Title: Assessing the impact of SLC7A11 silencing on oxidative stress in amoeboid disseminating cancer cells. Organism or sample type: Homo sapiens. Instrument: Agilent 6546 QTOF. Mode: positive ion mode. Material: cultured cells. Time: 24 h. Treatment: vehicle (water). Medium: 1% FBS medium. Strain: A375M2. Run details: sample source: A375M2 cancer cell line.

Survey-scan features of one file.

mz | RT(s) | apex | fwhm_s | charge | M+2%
460.983 | 470 | 1.1e4 | 4 | - | -
199.143 | 470 | 1.0e4 | 4 | - | -
291.038 | 470 | 9.9e3 | 4 | - | -
112.075 | 470 | 7.5e3 | 8 | - | -
285.021 | 470 | 7.1e3 | 5 | - | -
305.133 | 471 | 3.6e4 | 5 | 1 | -
232.081 | 471 | 2.2e4 | 5 | - | -
291.100 | 471 | 1.6e4 | 9 | 1 | -
300.154 | 471 | 1.3e4 | 5 | - | -
414.269 | 471 | 1.2e4 | 5 | - | -
218.047 | 471 | 1.1e4 | 5 | - | -
186.057 | 471 | 8.0e3 | 7 | - | -
583.153 | 472 | 3.7e4 | 5 | - | -
471.040 | 472 | 2.4e4 | 5 | 1 | -
252.170 | 472 | 1.7e4 | 5 | - | -
759.117 | 472 | 1.6e4 | 5 | - | -
524.964 | 472 | 1.2e4 | 7 | - | -
266.185 | 472 | 1.1e4 | 5 | - | -
225.122 | 472 | 9.4e3 | 6 | - | -
360.125 | 472 | 8.6e3 | 6 | - | -
343.091 | 472 | 7.5e3 | 6 | - | -
110.008 | 472 | 6.8e3 | 45 | - | -
515.014 | 472 | 6.2e3 | 14 | - | -
317.082 | 472 | 6.0e3 | 13 | - | -
797.064 | 472 | 5.7e3 | 4 | - | -
473.029 | 473 | 3.5e4 | 5 | 1 | -
662.980 | 473 | 2.2e4 | 5 | - | -
277.138 | 473 | 2.2e4 | 5 | - | -
508.998 | 473 | 1.8e4 | 14 | - | -
204.086 | 473 | 1.5e4 | 5 | - | -
589.170 | 473 | 1.4e4 | 7 | - | -
567.180 | 473 | 1.3e4 | 5 | - | -
781.095 | 473 | 1.0e4 | 5 | 1 | -
648.991 | 473 | 9.6e3 | 7 | - | -
136.039 | 473 | 8.6e3 | 5 | - | -
139.086 | 473 | 8.4e3 | 6 | - | -
455.018 | 473 | 7.4e3 | 7 | - | -
392.300 | 473 | 7.3e3 | 7 | - | -
700.927 | 473 | 7.0e3 | 7 | - | -
686.939 | 473 | 6.2e3 | 14 | - | -
339.052 | 473 | 6.1e3 | 13 | - | -
211.143 | 473 | 5.8e3 | 5 | - | -
957.055 | 473 | 5.8e3 | 5 | - | -
216.195 | 473 | 5.7e3 | 4 | - | -
765.134 | 473 | 5.6e3 | 4 | - | -
706.941 | 473 | 5.6e3 | 13 | - | -
611.151 | 473 | 5.5e3 | 4 | - | -
304.095 | 474 | 1.1e4 | 5 | - | -
684.960 | 474 | 9.5e3 | 14 | - | -
429.208 | 474 | 8.4e3 | 7 | - | -
293.043 | 474 | 7.6e3 | 14 | - | -
333.036 | 474 | 7.5e3 | 6 | - | -
435.162 | 474 | 7.3e3 | 3 | - | -
351.202 | 474 | 7.0e3 | 4 | - | -
530.981 | 474 | 6.8e3 | 15 | - | -
402.149 | 475 | 9.0e3 | 6 | - | -
440.285 | 475 | 7.8e3 | 8 | - | -
138.091 | 475 | 6.8e3 | 4 | - | -
237.083 | 475 | 6.7e3 | 5 | - | -
410.165 | 475 | 5.8e3 | 4 | - | -
376.892 | 476 | 2.5e4 | 35 | - | -
328.099 | 476 | 1.9e4 | 9 | 1 | -
214.927 | 476 | 1.3e4 | 22 | - | -
154.086 | 476 | 1.2e4 | 5 | - | -
270.180 | 476 | 1.2e4 | 4 | - | -
239.966 | 476 | 1.1e4 | 24 | - | -
109.943 | 476 | 9.0e3 | 24 | - | -
168.065 | 476 | 7.5e3 | 5 | - | -
229.153 | 476 | 6.2e3 | 9 | - | -
103.955 | 477 | 3.3e4 | 6 | - | -
458.180 | 477 | 2.2e4 | 5 | 1 | 46
105.953 | 477 | 1.6e4 | 6 | - | -
374.904 | 477 | 1.2e4 | 25 | - | -
146.972 | 477 | 9.3e3 | 6 | - | -
196.916 | 477 | 9.0e3 | 32 | - | -
566.843 | 477 | 7.6e3 | 45 | - | -
104.950 | 477 | 6.0e3 | 5 | - | -
334.146 | 478 | 1.1e4 | 4 | - | -
271.212 | 478 | 1.1e4 | 8 | - | -
510.826 | 478 | 5.8e3 | 23 | - | -
346.123 | 478 | 5.6e3 | 5 | - | -
176.979 | 478 | 5.5e3 | 32 | - | -
470.965 | 479 | 1.1e4 | 6 | - | -
158.968 | 479 | 6.6e3 | 19 | - | -
372.870 | 479 | 6.4e3 | 33 | - | -
252.133 | 479 | 6.1e3 | 7 | - | -
217.063 | 479 | 5.6e3 | 5 | - | -
448.984 | 480 | 2.4e4 | 6 | 1 | -
198.940 | 480 | 2.0e4 | 34 | 1 | 25
319.026 | 480 | 1.9e4 | 6 | 1 | -
418.241 | 480 | 1.4e4 | 7 | 1 | -
153.995 | 480 | 1.2e4 | 7 | - | -
220.055 | 480 | 9.6e3 | 6 | - | -
433.005 | 480 | 7.3e3 | 5 | - | -
303.049 | 480 | 7.3e3 | 6 | - | -
624.946 | 480 | 7.1e3 | 6 | - | -
434.994 | 480 | 6.7e3 | 6 | - | -
137.986 | 480 | 6.7e3 | 6 | - | -
172.005 | 480 | 6.7e3 | 6 | - | -
552.141 | 480 | 6.4e3 | 5 | - | -
396.828 | 480 | 5.9e3 | 20 | - | -
396.889 | 480 | 5.9e3 | 7 | - | -
200.928 | 481 | 1.7e4 | 36 | - | -
282.892 | 481 | 5.9e3 | 22 | - | -
127.072 | 481 | 5.7e3 | 7 | - | -
218.054 | 482 | 2.6e4 | 7 | - | -
180.929 | 482 | 1.7e4 | 34 | - | -
398.873 | 482 | 1.4e4 | 34 | - | -
345.237 | 482 | 1.1e4 | 4 | - | -
202.107 | 482 | 9.1e3 | 8 | - | -
126.936 | 482 | 8.0e3 | 16 | - | -
456.825 | 482 | 7.9e3 | 19 | - | -
102.091 | 482 | 7.9e3 | 5 | - | -
122.070 | 482 | 5.8e3 | 5 | - | -
521.333 | 482 | 5.5e3 | 4 | - | -
236.899 | 483 | 3.3e4 | 26 | - | -
102.925 | 483 | 2.5e4 | 19 | - | -
428.827 | 483 | 1.8e4 | 33 | - | -
116.941 | 483 | 1.7e4 | 33 | - | -
302.891 | 483 | 1.7e4 | 33 | - | -
140.950 | 483 | 1.3e4 | 19 | - | -
414.839 | 483 | 1.2e4 | 33 | - | -
434.844 | 483 | 1.1e4 | 26 | - | -
218.889 | 483 | 7.4e3 | 33 | - | -
296.916 | 483 | 7.3e3 | 26 | - | -
258.881 | 483 | 6.9e3 | 15 | - | -
450.810 | 483 | 6.4e3 | 19 | - | -
590.802 | 483 | 6.2e3 | 32 | - | -
198.918 | 483 | 6.1e3 | 24 | - | -
289.686 | 484 | 1.8e4 | 5 | 2 | -
298.869 | 484 | 1.3e4 | 21 | - | -
117.931 | 484 | 7.7e3 | 19 | - | -
552.855 | 484 | 7.1e3 | 30 | - | -
604.790 | 484 | 6.1e3 | 27 | - | -
380.867 | 484 | 5.7e3 | 18 | - | -
186.075 | 485 | 3.0e4 | 4 | - | -
610.390 | 485 | 1.6e4 | 7 | 1 | -
112.111 | 485 | 1.6e4 | 6 | - | -
266.112 | 485 | 9.7e3 | 6 | - | -
374.916 | 485 | 7.2e3 | 24 | - | -
140.070 | 485 | 6.4e3 | 10 | - | -
252.169 | 485 | 5.8e3 | 6 | - | -
230.889 | 485 | 5.8e3 | 41 | - | -
102.942 | 485 | 5.6e3 | 19 | - | -
169.133 | 486 | 3.3e4 | 5 | 1 | -
441.038 | 486 | 1.7e4 | 5 | - | -
477.008 | 486 | 1.4e4 | 5 | - | -
153.101 | 486 | 1.2e4 | 5 | - | -
325.069 | 486 | 1.0e4 | 5 | - | -
630.990 | 486 | 8.4e3 | 5 | - | -
245.185 | 486 | 8.4e3 | 5 | - | -
439.050 | 486 | 8.0e3 | 5 | - | -
309.092 | 486 | 7.8e3 | 5 | - | -
652.971 | 486 | 7.0e3 | 5 | - | -
168.065 | 486 | 6.8e3 | 10 | - | -
136.931 | 486 | 6.7e3 | 19 | - | -
347.051 | 486 | 6.2e3 | 4 | - | -
498.990 | 486 | 5.7e3 | 5 | - | -
167.081 | 487 | 3.3e4 | 5 | 1 | -
455.027 | 487 | 2.6e4 | 6 | 1 | -
503.208 | 487 | 2.0e4 | 4 | 1 | -
321.228 | 487 | 1.0e4 | 4 | - | -
304.095 | 487 | 8.2e3 | 6 | - | -
492.974 | 487 | 6.7e3 | 5 | - | -
463.020 | 487 | 6.3e3 | 5 | - | -
187.143 | 488 | 2.2e4 | 5 | - | -
441.331 | 488 | 1.2e4 | 5 | - | -
390.132 | 488 | 1.1e4 | 5 | - | -
336.151 | 488 | 8.1e3 | 5 | - | -
453.280 | 488 | 7.1e3 | 6 | - | -
487.145 | 489 | 3.8e4 | 5 | 1 | -
429.233 | 489 | 1.8e4 | 11 | - | -
336.121 | 489 | 1.3e4 | 5 | - | -
176.091 | 489 | 8.2e3 | 6 | - | -
471.204 | 489 | 8.1e3 | 7 | - | -
449.222 | 489 | 7.0e3 | 5 | - | -
417.943 | 490 | 1.1e4 | 5 | - | -
104.049 | 490 | 1.1e4 | 5 | - | -
165.030 | 490 | 1.0e4 | 6 | - | -
101.038 | 490 | 1.0e4 | 6 | - | -
116.070 | 490 | 7.6e3 | 10 | - | -
541.970 | 490 | 7.4e3 | 4 | - | -
250.037 | 490 | 6.8e3 | 4 | - | -
563.950 | 490 | 5.5e3 | 4 | - | -
210.049 | 491 | 2.8e4 | 5 | 1 | -
401.977 | 491 | 2.1e4 | 6 | - | -
235.073 | 491 | 1.9e4 | 5 | - | -
366.007 | 491 | 1.8e4 | 5 | - | -
369.111 | 491 | 1.7e4 | 4 | - | -
242.916 | 491 | 1.3e4 | 22 | - | -
364.018 | 491 | 1.2e4 | 5 | - | -
117.057 | 491 | 1.0e4 | 5 | - | -
148.075 | 491 | 1.0e4 | 5 | - | -
234.060 | 491 | 8.9e3 | 5 | - | -
577.939 | 491 | 8.7e3 | 4 | - | -
423.959 | 491 | 7.8e3 | 5 | - | -
567.053 | 491 | 7.3e3 | 4 | - | -
386.000 | 491 | 7.1e3 | 5 | - | -
387.989 | 491 | 6.9e3 | 5 | - | -
531.085 | 491 | 6.9e3 | 4 | - | -
